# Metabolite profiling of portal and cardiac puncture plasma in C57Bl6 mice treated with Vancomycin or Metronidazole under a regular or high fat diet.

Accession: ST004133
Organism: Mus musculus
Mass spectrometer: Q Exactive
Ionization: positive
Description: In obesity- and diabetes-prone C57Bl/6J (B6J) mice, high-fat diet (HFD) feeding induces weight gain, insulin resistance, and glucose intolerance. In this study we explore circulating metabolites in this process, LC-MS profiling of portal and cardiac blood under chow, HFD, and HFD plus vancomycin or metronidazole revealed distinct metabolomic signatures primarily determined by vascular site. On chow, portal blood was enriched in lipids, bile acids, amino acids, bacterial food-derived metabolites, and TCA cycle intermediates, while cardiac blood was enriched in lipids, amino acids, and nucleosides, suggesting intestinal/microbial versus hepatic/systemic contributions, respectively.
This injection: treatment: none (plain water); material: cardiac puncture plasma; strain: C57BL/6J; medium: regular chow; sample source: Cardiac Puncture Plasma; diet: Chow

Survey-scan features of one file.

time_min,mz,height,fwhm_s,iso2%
6.31,189.029,2.6e5,1,-
6.31,114.091,2.2e5,7,-
6.31,139.122,2.1e5,5,-
6.31,286.272,5.5e5,3,-
6.31,124.086,4.2e5,5,-
6.31,297.961,1.8e5,2,-
6.32,81.017,1.0e6,18,-
6.32,528.305,2.0e5,2,-
6.32,528.297,2.0e5,2,-
6.32,87.055,2.0e5,5,-
6.32,524.272,2.3e5,2,-
6.32,141.958,1.9e5,3,-
6.33,195.122,1.0e6,18,-
6.33,169.985,8.4e5,3,-
6.33,101.070,5.8e5,4,-
6.33,184.984,2.7e5,6,-
6.33,341.081,2.0e5,2,-
6.33,100.111,1.7e5,3,-
6.33,199.041,2.9e5,3,-
6.33,240.179,2.7e5,3,-
6.33,141.065,2.7e5,3,-
6.33,100.075,2.6e5,17,-
6.33,196.153,2.0e5,3,-
6.33,256.174,1.9e5,16,-
6.34,146.979,6.0e5,8,-
6.34,198.184,5.0e5,19,-
6.34,83.060,5.0e5,19,-
6.34,457.310,2.4e5,3,-
6.34,130.060,2.4e5,5,-
6.34,451.087,2.0e5,3,-
6.34,257.093,5.0e5,3,-
6.35,476.303,1.1e6,4,-
6.35,173.164,5.1e5,3,-
6.35,438.295,4.7e5,3,-
6.35,327.065,1.4e6,5,-
6.35,423.268,6.5e5,3,-
6.35,132.101,3.2e5,4,-
6.35,171.185,2.1e5,17,-
6.36,75.099,2.7e5,13,-
6.36,259.073,2.0e5,2,-
6.36,90.976,2.0e5,4,-
6.37,528.295,2.0e5,2,-
6.37,349.119,2.0e5,3,-
6.37,508.337,1.8e5,2,-
6.37,324.087,1.8e5,3,-
6.37,191.080,8.3e5,3,-
6.37,265.080,6.0e5,3,-
6.37,207.112,4.5e5,3,-
6.37,548.272,3.1e5,3,-
6.37,173.070,2.7e5,3,-
6.37,183.068,2.7e5,2,-
6.37,116.106,2.3e5,15,-
6.37,111.091,1.8e5,10,-
6.38,300.199,2.2e5,18,-
6.38,560.324,9.5e5,6,-
6.39,175.086,2.5e6,3,-
6.39,221.091,2.0e6,3,-
6.39,103.053,2.3e5,2,-
6.39,186.029,4.7e5,5,-
6.39,565.279,4.4e5,3,-
6.39,226.052,2.7e6,4,-
6.39,281.111,9.5e5,3,-
6.40,604.141,2.6e6,3,20
6.40,425.078,1.8e6,4,9
6.40,132.076,8.1e5,1,-
6.40,626.122,5.7e5,3,-
6.40,118.085,5.2e5,1,-
6.40,162.075,2.4e5,2,-
6.40,130.049,2.3e5,1,-
6.40,615.131,2.0e5,1,-
6.40,192.088,1.8e5,3,-
6.40,504.304,8.5e5,3,-
6.40,140.999,3.5e5,19,-
6.40,167.015,3.3e5,3,-
6.40,524.272,3.0e5,3,-
6.40,217.103,2.9e5,8,-
6.40,103.053,2.0e5,2,-
6.40,220.062,1.9e5,3,-
6.41,121.064,1.2e6,3,-
6.41,138.091,8.1e5,3,-
6.41,561.327,3.0e5,5,-
6.41,316.209,2.1e5,3,-
6.41,193.096,3.5e5,4,-
6.42,318.179,2.0e5,2,-
6.42,308.192,1.9e5,2,-
6.43,246.015,1.1e6,6,-
6.43,205.096,4.2e5,3,-
6.43,447.060,1.8e5,2,-
6.43,500.273,9.2e5,8,-
6.43,244.225,3.4e5,3,-
6.43,203.052,7.9e5,3,-
6.43,120.080,1.8e5,1,-
6.44,272.231,3.3e5,3,-
6.44,468.305,2.7e5,3,-
6.44,512.464,2.1e5,2,-
6.44,315.135,5.7e5,3,-
6.44,264.050,4.4e5,3,-
6.45,277.174,4.3e5,3,-
6.45,124.086,5.0e5,14,-
6.46,285.288,2.0e5,3,-
